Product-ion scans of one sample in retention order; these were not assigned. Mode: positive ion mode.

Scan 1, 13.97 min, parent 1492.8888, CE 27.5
'1448.892','4'
'1245.807','1'
'1186.779','2'
'1186.194','2'
'1186.062','2'
'1185.800','100'
'982.723','7'

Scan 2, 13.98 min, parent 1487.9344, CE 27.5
'780.667','5'
'618.621','16'
'608.310','2'
'600.607','6'
'588.602','2'
'366.140','4'
'354.376','3'
'308.098','5'
'290.089','14'
'282.279','5'
'264.269','52'
'250.254','4'
'204.087','100'
'186.077','50'
'168.066','7'
'144.066','18'
'138.056','12'
'126.055','20'

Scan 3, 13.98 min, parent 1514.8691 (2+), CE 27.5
'1857.628','9'
'1802.232','9'
'1514.868','38'
'1496.867','21'
'1465.444','9'
'1185.802','100'
'374.105','6'
'352.062','18'
'305.215','7'
'297.639','6'

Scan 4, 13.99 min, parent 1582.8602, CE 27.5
'1185.815','100'
'816.016','17'
'310.662','14'
'191.953','12'
'155.223','11'
'137.289','11'
'135.439','10'
'133.395','9'
'119.065','8'
'115.453','8'

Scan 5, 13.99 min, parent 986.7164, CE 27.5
'986.719','100'
'952.719','14'
'787.588','12'
'627.534','14'
'486.581','15'
'475.580','14'
'186.837','11'
'186.820','11'
'141.168','12'
'139.113','12'
'106.026','11'
'91.953','36'

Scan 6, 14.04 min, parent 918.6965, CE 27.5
'337.274','92'
'268.150','20'
'265.728','24'
'219.175','32'
'164.962','19'
'109.102','20'
'91.953','100'
'74.040','22'

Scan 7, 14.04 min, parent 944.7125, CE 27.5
'875.039','26'
'585.522','35'
'373.246','24'
'163.140','23'
'91.950','100'
'86.883','24'
'85.101','29'
'78.070','22'

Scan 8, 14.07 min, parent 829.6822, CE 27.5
'618.663','2'
'344.725','2'
'332.258','2'
'265.147','2'
'184.074','100'
'91.954','4'
'86.097','3'

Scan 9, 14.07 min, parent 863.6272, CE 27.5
'831.197','25'
'736.563','42'
'612.574','100'
'413.739','22'
'356.923','19'
'348.787','19'
'222.014','24'
'184.075','53'
'146.982','36'
'91.953','56'
'86.097','39'

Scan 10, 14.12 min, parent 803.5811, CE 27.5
'641.617','1'
'528.688','1'
'185.077','12'
'184.074','100'
'164.009','2'
'120.967','2'
'91.953','2'
'91.948','1'
'86.097','4'
'60.081','1'

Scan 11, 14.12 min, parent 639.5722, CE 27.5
'552.133','31'
'420.204','32'
'354.771','30'
'93.070','42'
'91.951','100'
'81.070','31'
'69.070','40'

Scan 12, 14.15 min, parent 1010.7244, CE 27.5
'875.900','18'
'805.702','19'
'787.512','19'
'651.536','100'
'470.395','20'
'359.229','17'
'337.692','19'
'313.390','16'
'219.174','30'
'211.016','16'
'201.122','18'
'149.139','15'
'91.952','67'

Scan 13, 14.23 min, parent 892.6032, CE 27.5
'824.562','42'
'765.545','22'
'641.547','52'
'619.566','17'
'316.806','13'
'184.074','100'
'146.982','94'
'108.005','9'
'101.879','11'
'96.085','10'
'91.949','23'
'86.097','37'
'62.048','8'

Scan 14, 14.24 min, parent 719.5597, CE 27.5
'719.559','91'
'511.611','32'
'371.041','27'
'219.821','31'
'204.081','32'
'96.862','24'
'91.951','100'
'74.099','24'
'61.025','22'
'58.888','25'

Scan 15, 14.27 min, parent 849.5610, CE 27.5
'849.556','3'
'185.078','10'
'184.074','100'
'167.980','1'
'125.001','1'
'91.953','2'
'86.097','4'

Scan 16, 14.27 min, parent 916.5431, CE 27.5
'848.553','100'
'672.126','12'
'425.715','10'
'388.378','9'
'184.075','12'
'167.980','15'
'91.951','39'
'86.097','12'

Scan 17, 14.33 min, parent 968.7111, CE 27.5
'387.291','100'
'364.265','21'
'341.963','21'
'219.175','37'
'93.071','20'
'91.956','20'
'91.951','90'

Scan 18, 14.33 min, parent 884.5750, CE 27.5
'884.577','100'
'813.502','11'
'396.451','8'
'243.996','14'
'91.949','24'

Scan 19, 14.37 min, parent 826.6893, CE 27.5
'783.529','5'
'685.550','6'
'643.569','4'
'529.822','2'
'487.223','2'
'186.079','4'
'185.077','16'
'184.074','100'
'164.009','5'
'159.888','2'
'120.967','5'
'95.086','2'
'91.952','10'
'86.097','3'
'83.900','2'
'81.070','2'

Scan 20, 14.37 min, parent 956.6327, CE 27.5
'921.907','20'
'829.565','30'
'705.577','100'
'351.178','18'
'303.764','16'
'146.982','64'
'91.951','83'
'86.097','39'

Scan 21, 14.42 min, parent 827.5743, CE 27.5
'827.572','100'
'186.079','21'
'185.077','32'
'184.074','91'
'167.981','36'
'164.147','11'
'164.009','15'
'130.845','13'
'91.955','28'
'91.949','31'

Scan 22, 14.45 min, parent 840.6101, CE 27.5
'437.989','1'
'221.004','1'
'184.074','100'
'178.794','1'
'146.982','1'
'113.144','1'
'104.107','2'
'102.055','3'
'91.955','2'
'91.949','2'
'86.097','4'
'85.101','2'
'79.870','1'

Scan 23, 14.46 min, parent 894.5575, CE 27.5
'826.571','100'
'783.523','7'
'576.752','6'
'391.336','5'
'277.194','5'
'184.074','9'
'167.981','11'
'98.058','6'
'91.955','9'
'91.949','16'

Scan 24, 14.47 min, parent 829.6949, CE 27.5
'778.589','4'
'457.036','4'
'413.270','3'
'229.091','3'
'190.150','4'
'185.078','6'
'184.074','100'
'161.129','3'
'110.991','3'
'91.951','12'
'86.097','5'
'77.096','3'
'72.986','3'
'60.045','4'
'57.949','3'

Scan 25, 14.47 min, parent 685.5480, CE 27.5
'670.918','100'
'597.817','81'
'562.434','81'
'517.449','89'
'258.220','73'
'249.122','77'

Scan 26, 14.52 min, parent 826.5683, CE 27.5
'826.564','55'
'783.521','7'
'380.240','4'
'185.991','9'
'185.078','17'
'184.074','100'
'167.980','27'
'96.865','5'
'91.955','7'
'91.949','9'
'86.097','8'
'69.911','3'

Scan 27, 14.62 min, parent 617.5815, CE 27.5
'361.272','28'
'339.290','53'
'335.258','25'
'313.275','60'
'91.951','27'
'85.101','67'
'71.086','89'
'57.070','100'
'57.034','34'

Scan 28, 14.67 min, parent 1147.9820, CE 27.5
'1055.032','8'
'617.513','100'
'553.457','28'
'345.328','8'
'224.775','8'
'138.088','7'
'130.044','6'
'126.859','7'
'91.952','30'

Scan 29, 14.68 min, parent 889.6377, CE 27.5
'821.649','18'
'762.579','51'
'638.588','100'
'638.501','8'
'635.071','8'
'487.386','7'
'431.487','6'
'340.667','7'
'260.279','7'
'240.014','7'
'157.031','8'
'146.982','19'
'91.952','53'
'86.097','26'

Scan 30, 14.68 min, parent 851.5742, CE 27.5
'851.570','5'
'185.077','10'
'184.074','100'
'167.980','1'
'125.000','1'
'104.107','1'
'91.949','1'
'86.097','5'

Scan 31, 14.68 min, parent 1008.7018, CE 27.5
'747.493','23'
'649.519','100'
'627.539','17'
'346.157','15'
'268.114','12'
'184.074','15'
'164.009','18'
'91.949','32'

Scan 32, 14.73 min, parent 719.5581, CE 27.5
'719.562','100'
'609.839','13'
'411.337','15'
'262.991','13'
'184.074','57'
'91.951','41'

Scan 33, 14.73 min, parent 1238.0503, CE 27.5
'936.331','3'
'656.112','3'
'643.529','100'
'617.514','49'
'617.425','4'
'361.268','3'
'339.292','3'
'192.002','3'
'91.951','16'

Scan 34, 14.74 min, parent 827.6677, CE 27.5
'601.792','2'
'538.733','3'
'525.849','2'
'407.188','2'
'368.062','2'
'186.079','8'
'185.078','21'
'184.074','100'
'92.894','2'
'91.954','5'
'91.948','5'
'86.097','5'

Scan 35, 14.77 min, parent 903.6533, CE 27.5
'835.669','13'
'776.596','52'
'652.602','100'
'630.620','2'
'612.608','2'
'146.982','15'
'91.954','2'
'91.949','2'
'86.097','23'
'71.073','1'

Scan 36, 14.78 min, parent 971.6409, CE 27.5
'835.664','15'
'776.596','42'
'652.602','100'
'612.615','4'
'600.770','3'
'584.369','3'
'524.374','3'
'510.995','2'
'426.707','2'
'146.982','15'
'91.954','5'
'91.949','5'
'86.097','19'

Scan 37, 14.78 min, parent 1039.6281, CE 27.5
'835.666','33'
'776.597','95'
'652.602','100'
'538.568','6'
'473.486','5'
'292.302','5'
'146.982','9'
'91.951','21'
'86.097','23'

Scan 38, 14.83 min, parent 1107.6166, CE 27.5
'909.854','22'
'835.660','59'
'776.594','86'
'652.602','100'
'605.607','20'
'462.895','22'
'363.018','18'
'332.099','24'
'312.185','19'
'186.979','17'
'160.852','17'
'149.087','20'
'144.152','21'
'91.953','61'
'86.097','21'
'82.013','17'

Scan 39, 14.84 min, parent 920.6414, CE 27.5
'835.661','30'
'776.589','80'
'725.133','16'
'652.603','100'
'625.135','14'
'520.196','13'
'355.348','13'
'184.074','12'
'143.126','11'
'133.828','12'
'91.951','57'
'86.097','24'

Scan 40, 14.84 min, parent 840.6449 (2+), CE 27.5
'1339.140','4'
'781.595','4'
'607.783','4'
'580.682','3'
'516.836','6'
'438.059','3'
'185.077','3'
'184.074','100'
'175.246','2'
'151.402','2'
'146.981','2'
'125.000','2'
'116.668','1'

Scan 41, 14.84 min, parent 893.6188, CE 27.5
'835.670','11'
'825.551','18'
'776.590','41'
'652.602','60'
'221.000','9'
'184.074','100'
'165.094','7'
'146.982','14'
'91.951','35'
'86.097','26'
'75.059','7'

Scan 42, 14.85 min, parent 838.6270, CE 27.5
'779.605','42'
'778.601','6'
'656.207','2'
'655.613','100'
'654.609','35'
'653.606','24'
'633.574','2'
'279.188','2'
'274.836','2'
'184.074','58'
'148.987','4'
'147.986','3'
'146.982','36'
'91.955','4'
'91.949','5'
'87.100','9'
'86.097','37'
'71.976','2'

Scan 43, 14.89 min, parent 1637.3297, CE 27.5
'835.669','13'
'777.607','10'
'776.593','32'
'653.606','8'
'652.601','50'
'508.266','4'
'472.294','4'
'338.508','4'
'218.014','3'
'185.541','3'
'184.074','100'
'146.982','3'
'143.803','3'
'125.840','2'
'124.999','2'

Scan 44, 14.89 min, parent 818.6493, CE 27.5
'818.649','4'
'335.067','2'
'295.767','2'
'246.254','2'
'187.082','3'
'186.079','21'
'185.077','25'
'184.074','100'
'177.983','2'
'158.076','2'
'131.069','2'
'104.108','2'
'91.952','7'
'86.097','3'
'83.879','1'
'73.068','2'
'60.081','2'

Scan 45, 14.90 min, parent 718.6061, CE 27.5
'596.976','3'
'569.062','3'
'184.074','100'
'91.953','15'

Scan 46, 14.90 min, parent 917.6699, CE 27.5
'858.362','9'
'843.213','9'
'835.673','11'
'776.592','34'
'754.538','9'
'652.602','100'
'508.093','11'
'499.678','9'
'415.439','9'
'184.074','23'
'138.007','8'
'91.954','20'
'91.949','16'
'86.097','22'
'68.964','7'

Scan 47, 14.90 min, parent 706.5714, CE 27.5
'596.520','32'
'340.105','31'
'264.188','28'
'187.917','29'
'91.953','100'
'85.101','40'
'71.086','92'
'57.070','84'
'57.034','38'

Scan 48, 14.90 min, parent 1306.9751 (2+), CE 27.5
'1061.976','62'
'1046.133','59'
'1021.920','58'
'835.672','63'
'826.321','47'
'777.604','100'
'776.594','62'
'652.600','93'
'381.070','40'
'372.772','43'
'346.273','34'
'294.715','36'

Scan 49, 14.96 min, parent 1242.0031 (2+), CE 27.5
'1038.230','1'
'836.672','17'
'835.669','49'
'778.599','2'
'777.599','31'
'776.596','89'
'653.606','32'
'652.602','100'
'652.510','2'
'614.613','1'
'612.610','2'
'559.222','1'
'198.089','2'

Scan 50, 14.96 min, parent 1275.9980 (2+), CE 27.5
'2433.802','3'
'1246.111','3'
'836.673','24'
'835.669','75'
'777.598','29'
'776.595','100'
'653.608','20'
'652.603','100'
'475.394','2'
'315.220','2'
'209.451','1'
'198.089','2'

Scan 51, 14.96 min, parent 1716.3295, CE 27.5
'1153.292','5'
'923.360','5'
'836.666','21'
'835.670','35'
'777.599','37'
'776.595','73'
'653.604','44'
'652.603','100'
'470.665','5'
'363.031','4'
'312.477','4'
'261.221','4'
'243.878','4'
'171.271','3'
'169.817','3'
'146.981','6'
'137.846','3'

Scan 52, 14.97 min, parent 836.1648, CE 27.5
'777.600','12'
'776.597','27'
'653.606','37'
'652.602','100'
'293.021','2'
'146.982','30'
'129.878','1'
'91.955','3'
'91.949','5'
'86.097','33'
'71.073','2'

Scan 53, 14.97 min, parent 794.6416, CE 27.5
'653.174','1'
'603.052','1'
'478.565','2'
'478.499','1'
'264.270','3'
'223.750','1'
'208.163','1'
'186.079','2'
'185.078','2'
'184.074','100'
'159.950','1'
'125.978','1'
'109.104','1'
'107.921','1'
'91.952','5'
'86.097','4'
'61.062','1'
'60.081','1'

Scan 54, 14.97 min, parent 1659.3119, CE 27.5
'836.706','20'
'788.565','26'
'787.568','23'
'777.606','36'
'776.598','53'
'663.563','18'
'653.609','41'
'652.603','100'
'370.195','15'
'337.331','14'
'218.354','11'
'213.083','12'
'146.982','11'
'138.898','9'

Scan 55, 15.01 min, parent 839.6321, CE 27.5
'780.578','10'
'656.563','33'
'654.606','7'
'634.585','19'
'607.425','5'
'400.998','3'
'247.949','3'
'228.912','4'
'185.079','4'
'184.074','61'
'147.986','4'
'146.982','100'
'91.953','13'
'87.100','4'
'86.097','29'
'71.086','3'

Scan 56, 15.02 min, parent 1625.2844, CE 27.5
'897.672','12'
'835.672','25'
'812.620','15'
'777.596','20'
'776.597','93'
'753.538','17'
'752.576','10'
'750.589','15'
'654.614','10'
'653.608','32'
'652.602','100'
'629.556','14'
'627.594','14'
'626.594','20'
'607.565','10'
'499.013','11'
'184.073','22'
'146.982','27'

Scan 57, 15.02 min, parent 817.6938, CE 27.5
'186.078','4'
'185.078','16'
'184.074','100'
'125.000','2'
'86.097','4'

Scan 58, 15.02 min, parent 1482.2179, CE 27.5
'1143.557','6'
'1012.884','7'
'835.660','19'
'832.139','7'
'776.593','53'
'763.455','7'
'652.603','100'
'483.098','6'
'364.211','7'
'226.163','6'
'189.157','6'
'146.982','12'

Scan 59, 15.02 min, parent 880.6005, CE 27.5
'867.278','6'
'812.616','24'
'753.543','33'
'629.549','36'
'607.563','20'
'591.168','5'
'517.894','6'
'514.352','5'
'477.853','6'
'457.137','7'
'442.294','6'
'423.829','5'
'304.677','5'
'184.074','37'
'146.982','100'
'91.954','10'
'91.949','11'
'86.097','26'

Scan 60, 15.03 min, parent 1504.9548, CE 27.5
'1461.200','18'
'1427.159','18'
'1392.483','21'
'652.598','28'
'633.642','17'
'290.086','18'
'265.272','22'
'264.269','38'
'205.090','18'
'204.087','100'
'188.183','18'
'186.077','58'
'160.701','15'
'144.066','25'
'138.055','22'
'126.055','27'
'113.235','14'

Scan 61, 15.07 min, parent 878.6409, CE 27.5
'810.654','17'
'751.584','84'
'750.575','9'
'654.997','3'
'627.591','100'
'626.589','15'
'589.285','3'
'298.777','3'
'186.078','5'
'185.077','18'
'184.074','70'
'146.982','27'
'125.939','3'
'104.107','4'
'91.951','16'
'86.097','32'

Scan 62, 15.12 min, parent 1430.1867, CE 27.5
'1262.513','2'
'809.653','25'
'802.795','2'
'750.579','79'
'653.609','2'
'626.587','100'
'555.964','2'
'440.979','2'
'430.742','2'
'227.084','2'
'146.982','10'

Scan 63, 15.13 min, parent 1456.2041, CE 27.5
'997.253','9'
'835.662','21'
'809.661','11'
'776.599','72'
'750.583','41'
'652.602','100'
'626.586','61'
'288.875','8'
'227.141','8'
'184.075','11'
'173.158','9'
'146.983','22'

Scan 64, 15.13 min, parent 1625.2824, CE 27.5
'1322.924','30'
'1312.807','30'
'809.657','26'
'777.599','47'
'776.608','32'
'751.578','44'
'750.580','84'
'692.659','25'
'653.604','58'
'652.606','68'
'627.592','58'
'626.587','82'
'416.169','20'
'291.445','22'
'258.896','21'
'241.496','20'
'184.074','100'
'146.982','54'

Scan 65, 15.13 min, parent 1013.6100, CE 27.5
'896.396','7'
'809.652','45'
'750.581','100'
'626.587','92'
'259.970','6'
'248.275','5'
'146.983','10'
'115.867','5'
'91.952','32'
'91.936','6'
'86.097','21'

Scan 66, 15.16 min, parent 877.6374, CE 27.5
'809.653','15'
'750.580','64'
'626.677','1'
'626.587','100'
'604.607','1'
'586.589','2'
'185.078','5'
'184.074','42'
'146.982','19'
'91.955','2'
'91.949','4'
'89.962','1'
'86.097','26'

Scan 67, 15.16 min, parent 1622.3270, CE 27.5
'856.218','8'
'835.671','33'
'809.655','36'
'776.595','82'
'751.579','9'
'750.582','96'
'652.600','100'
'627.590','15'
'626.587','86'
'338.139','6'
'318.640','5'
'254.963','7'
'184.074','10'
'183.969','5'
'146.982','21'
'141.976','5'
'139.815','4'
'136.913','5'

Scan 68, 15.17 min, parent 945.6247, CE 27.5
'809.656','18'
'750.579','71'
'650.419','5'
'626.587','100'
'277.199','4'
'222.892','4'
'164.815','4'
'159.107','4'
'149.995','4'
'146.982','14'
'124.149','3'
'91.952','20'
'86.097','23'

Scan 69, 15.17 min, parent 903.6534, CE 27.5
'835.678','14'
'793.191','4'
'776.596','64'
'652.604','100'
'548.434','4'
'358.921','3'
'303.295','3'
'184.074','9'
'174.130','3'
'146.982','15'
'102.131','3'
'91.954','11'
'91.947','5'
'86.097','20'

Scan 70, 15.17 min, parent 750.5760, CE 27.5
'750.572','13'
'626.586','100'
'404.442','7'
'250.741','7'
'184.074','16'
'146.982','30'
'91.955','21'
'91.949','39'

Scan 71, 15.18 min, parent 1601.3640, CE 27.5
'1083.105','6'
'867.118','5'
'810.657','8'
'751.587','16'
'750.579','19'
'628.595','8'
'627.593','18'
'626.589','24'
'547.056','5'
'512.861','6'
'385.635','5'
'245.659','4'
'205.482','4'
'202.695','4'
'185.077','5'
'184.074','100'
'171.934','4'
'146.981','8'

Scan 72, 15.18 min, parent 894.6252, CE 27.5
'826.572','100'
'809.644','19'
'783.527','9'
'750.577','36'
'661.204','9'
'626.589','62'
'569.579','7'
'427.897','7'
'354.872','7'
'203.853','7'
'185.989','6'
'184.074','100'
'167.981','6'
'146.982','16'
'110.045','6'
'91.955','13'
'91.950','25'
'86.097','24'

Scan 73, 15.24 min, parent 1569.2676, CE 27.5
'1143.875','10'
'254.069','6'
'237.679','7'
'221.268','6'
'218.627','5'
'187.893','5'
'184.074','100'
'142.353','4'
'132.450','4'
'125.000','5'

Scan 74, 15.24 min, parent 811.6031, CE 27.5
'752.586','33'
'751.581','4'
'628.594','100'
'627.590','29'
'626.589','10'
'588.598','4'
'283.284','3'
'282.280','5'
'265.273','29'
'264.269','49'
'253.272','3'
'252.270','4'
'185.078','12'
'184.074','87'
'146.982','32'
'91.952','6'
'87.100','8'
'86.097','34'

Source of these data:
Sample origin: Mus musculus
Acquired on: Thermo Q Exactive Orbitrap
Study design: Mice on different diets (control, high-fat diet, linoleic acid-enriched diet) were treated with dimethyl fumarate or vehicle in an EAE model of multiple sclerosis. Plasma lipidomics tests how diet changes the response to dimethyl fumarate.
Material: blood plasma
Medium: high-fat diet
Treatment: dimethyl fumarate
Run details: sample source: Plasma; diet: HFD
Title: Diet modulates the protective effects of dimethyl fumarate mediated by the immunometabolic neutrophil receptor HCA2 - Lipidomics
